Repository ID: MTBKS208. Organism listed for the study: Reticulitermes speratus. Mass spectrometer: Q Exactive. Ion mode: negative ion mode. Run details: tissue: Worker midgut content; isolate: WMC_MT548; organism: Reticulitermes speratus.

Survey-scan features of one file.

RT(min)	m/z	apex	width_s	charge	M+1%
5.53	475.8082	2.0e4	52	-	-
5.53	346.9239	1.8e4	128	-	-
5.53	348.9546	1.5e4	16	-	-
5.53	261.8508	1.5e4	47	-	-
5.53	391.8707	1.4e4	27	-	-
5.53	360.8801	1.4e4	32	-	-
5.53	410.8846	1.4e4	17	-	-
5.56	329.8657	3.8e4	139	-	-
5.56	444.9100	1.7e4	42	-	-
5.56	394.8391	1.7e4	57	-	-
5.56	410.9342	1.4e4	62	-	-
5.59	457.1187	2.6e4	83	-	-
5.59	489.8267	1.9e4	67	-	-
5.59	330.9080	1.4e4	141	-	-
5.62	488.8780	1.5e4	19	-	-
5.62	406.9028	1.3e4	24	-	-
5.66	368.9145	1.6e4	37	-	-
5.68	313.8712	1.8e4	134	-	-
5.71	340.8592	2.0e4	25	-	-
5.71	379.9354	1.6e4	40	-	-
5.71	476.8472	1.3e4	6	-	-
5.73	262.9208	3.1e4	33	-	-
5.73	345.8922	1.5e4	19	-	-
5.73	292.9672	1.4e4	31	-	-
5.77	320.9071	1.4e4	88	-	-
5.79	348.9134	2.7e4	19	-	-
5.79	340.9680	1.3e4	43	-	-
5.82	426.9076	1.8e4	179	-	-
5.82	368.8992	1.6e4	17	-	-
5.85	226.9656	1.6e4	26	-	-
5.85	466.8158	1.4e4	26	-	-
5.87	511.7908	2.2e4	9	-	-
5.87	232.9439	1.5e4	28	-	-
5.91	232.8970	1.8e4	14	-	-
5.91	525.8053	1.5e4	16	-	-
5.91	296.8994	1.4e4	14	-	-
5.94	362.8864	1.3e4	18	-	-
5.97	445.8312	1.9e4	32	-	-
5.97	342.8241	1.7e4	112	-	-
5.97	316.9472	1.6e4	63	-	-
5.97	410.8114	1.4e4	54	-	-
5.97	244.9851	1.4e4	24	-	-
5.97	418.8449	1.4e4	17	-	-
6.00	566.7714	1.8e4	23	-	-
6.00	299.8819	1.5e4	100	-	-
6.02	300.9616	1.6e4	96	-	-
6.02	464.8956	1.6e4	26	-	-
6.02	485.8385	1.5e4	19	-	-
6.02	364.8864	1.4e4	47	-	-
6.02	396.8719	1.4e4	33	-	-
6.02	348.8692	1.3e4	48	-	-
6.02	252.9159	1.3e4	9	-	-
6.05	478.8492	2.0e4	83	-	-
6.05	412.8517	1.7e4	51	-	-
6.05	313.8712	1.5e4	31	-	-
6.05	360.9548	1.4e4	33	-	-
6.09	421.8408	1.6e4	38	-	-
6.09	296.9129	1.3e4	23	-	-
6.12	371.8490	2.3e4	47	-	-
6.12	521.8108	1.9e4	53	-	-
6.12	431.8785	1.5e4	82	-	-
6.12	427.1216	1.3e4	7	-	-
6.14	337.9520	1.7e4	95	-	-
6.14	344.8643	1.6e4	27	-	-
6.14	358.8191	1.4e4	23	-	-
6.14	315.8925	1.3e4	19	-	-
6.17	393.8924	1.7e4	62	-	-
6.20	298.1560	2.6e4	19	-	-
6.20	300.9117	2.2e4	40	-	-
6.20	494.8196	1.5e4	21	-	-
6.20	391.8731	1.4e4	16	-	-
6.23	475.8083	1.9e4	53	-	-
6.23	368.9148	1.5e4	25	-	-
6.23	276.9064	1.4e4	62	-	-
6.26	459.8368	1.8e4	23	-	-
6.26	403.8486	1.7e4	126	-	-
6.26	391.0310	1.6e4	49	-	-
6.26	302.9423	1.4e4	44	-	-
6.29	270.9287	2.9e4	177	-	-
6.29	469.1371	1.9e4	78	-	-
6.29	381.8587	1.5e4	52	-	-
6.31	521.7740	3.5e4	14	-	-
6.31	404.8463	3.0e4	10	-	-
6.31	488.8073	2.6e4	12	-	-
6.31	310.8572	2.5e4	12	-	-
6.31	379.8770	2.0e4	38	-	-
6.31	380.8649	1.9e4	6	-	-
6.31	396.8374	1.9e4	10	-	-
6.31	480.9892	1.9e4	45	-	-
6.31	384.8855	1.8e4	17	-	-
6.31	350.9231	1.6e4	42	-	-
6.31	308.9268	1.5e4	132	-	-
6.31	476.8470	1.5e4	24	-	-
6.31	463.8155	1.5e4	13	-	-
6.31	459.8038	1.5e4	19	-	-
6.31	281.9497	1.4e4	63	-	-
6.34	382.8851	2.5e4	12	-	-
6.34	304.9386	2.0e4	10	-	-
6.34	416.8776	1.7e4	72	-	-
6.34	348.9549	1.6e4	24	-	-
6.38	306.9090	1.8e4	31	-	-
6.38	383.8798	1.7e4	28	-	-
6.38	317.8798	1.6e4	78	-	-
6.41	330.9080	1.6e4	77	-	-
6.41	340.8551	1.4e4	23	-	-
6.43	462.8794	2.0e4	82	-	-
6.43	284.9500	1.8e4	24	-	-
6.43	537.8184	1.4e4	53	-	-
6.46	444.8876	1.9e4	31	-	-
6.46	540.8207	1.7e4	20	-	-
6.46	366.8859	1.5e4	33	-	-
6.46	338.8743	1.3e4	31	-	-
6.49	550.7975	2.3e4	203	-	-
6.49	336.8799	1.4e4	37	-	-
6.52	500.7834	1.3e4	33	-	-
6.55	414.9112	1.9e4	24	-	-
6.55	339.8374	1.4e4	13	-	-
6.55	353.8547	1.3e4	35	-	-
6.55	226.9657	1.3e4	17	-	-
6.58	478.8152	1.6e4	15	-	-
6.60	313.2381	1.9e4	17	-	-
6.60	472.9052	1.4e4	22	-	-
6.60	315.8926	1.4e4	25	-	-
6.60	400.8570	1.3e4	36	-	-
6.63	232.9439	1.8e4	33	-	-
6.63	492.8046	1.4e4	31	-	-
6.63	380.8646	1.3e4	21	-	-
6.66	457.8340	1.6e4	16	-	-
6.66	294.9146	1.4e4	29	-	-
6.66	237.8971	1.3e4	57	-	-
6.69	232.8970	1.7e4	26	-	-
6.69	295.9155	1.6e4	38	-	-
6.69	703.2618	1.4e4	24	-	-
6.72	298.9638	1.4e4	58	-	-
6.72	405.8637	1.4e4	12	-	-
6.72	351.8673	1.4e4	31	-	-
6.72	377.8670	1.3e4	14	-	-
6.74	257.9130	1.6e4	13	-	-
6.80	524.8479	2.2e4	95	-	-
6.80	265.8505	1.6e4	215	-	-
6.80	277.1443	1.5e4	55	-	-
6.80	410.9342	1.3e4	46	-	-
6.80	318.8928	1.3e4	38	-	-
6.83	393.8924	1.9e4	32	-	-
6.83	489.8272	1.8e4	79	-	-
6.83	459.8373	1.6e4	39	-	-
6.83	382.9394	1.6e4	18	-	-
6.83	290.0096	1.6e4	21	-	-
6.83	534.8033	1.5e4	12	-	-
6.83	412.8809	1.4e4	8	-	-
6.86	660.7076	2.4e4	15	-	-
6.86	452.8444	2.1e4	25	-	-
6.86	533.8063	2.0e4	27	-	-
6.86	333.8944	2.0e4	27	-	-
6.86	321.9204	1.7e4	77	-	-
6.86	316.9472	1.6e4	53	-	-
6.86	451.8427	1.5e4	14	-	-
6.86	295.9147	1.4e4	33	-	-
6.88	424.8673	3.2e4	26	-	-
6.88	466.8153	2.2e4	18	-	-
6.88	374.8457	1.8e4	77	-	-
6.88	476.8490	1.7e4	15	-	-
6.88	268.8736	1.3e4	21	-	-
6.91	296.9474	1.7e4	83	-	-
6.91	402.9259	1.7e4	95	-	-
6.91	291.8745	1.4e4	187	-	-
6.91	434.8934	1.4e4	11	-	-
6.94	330.8854	1.4e4	36	-	-
6.97	271.9704	2.4e4	90	-	-
6.97	226.9609	1.7e4	79	-	-
6.97	462.8787	1.5e4	39	-	-
6.97	310.8797	1.3e4	24	-	-
7.01	327.8865	1.7e4	14	-	-
7.01	238.9962	1.5e4	36	-	-
7.03	474.8332	2.0e4	43	-	-
7.03	307.8901	1.6e4	76	-	-
7.03	380.8646	1.4e4	11	-	-
7.03	383.8793	1.4e4	14	-	-
7.03	430.8848	1.4e4	36	-	-
7.03	341.8163	1.3e4	19	-	-
7.06	445.8311	1.6e4	19	-	-
7.06	457.8789	1.4e4	12	-	-
7.06	575.7863	1.4e4	16	-	-
7.09	280.9166	1.4e4	59	-	-
7.12	262.0147	2.0e4	90	-	-
7.12	523.7728	1.5e4	22	-	-
7.12	379.8772	1.5e4	39	-	-
7.12	231.8708	1.5e4	62	-	-
7.15	400.8572	1.8e4	32	-	-
7.15	478.8498	1.4e4	8	-	-
7.15	279.8565	1.4e4	12	-	-
7.17	511.7912	2.2e4	135	-	-
7.17	438.8930	1.5e4	38	-	-
7.17	382.9397	1.5e4	40	-	-
7.20	342.8540	1.3e4	19	-	-
7.20	284.9498	1.3e4	44	-	-
7.20	317.8475	1.3e4	19	-	-
7.22	326.8518	2.4e4	101	-	-
7.22	540.8211	2.2e4	43	-	-
7.22	534.8044	2.0e4	25	-	-
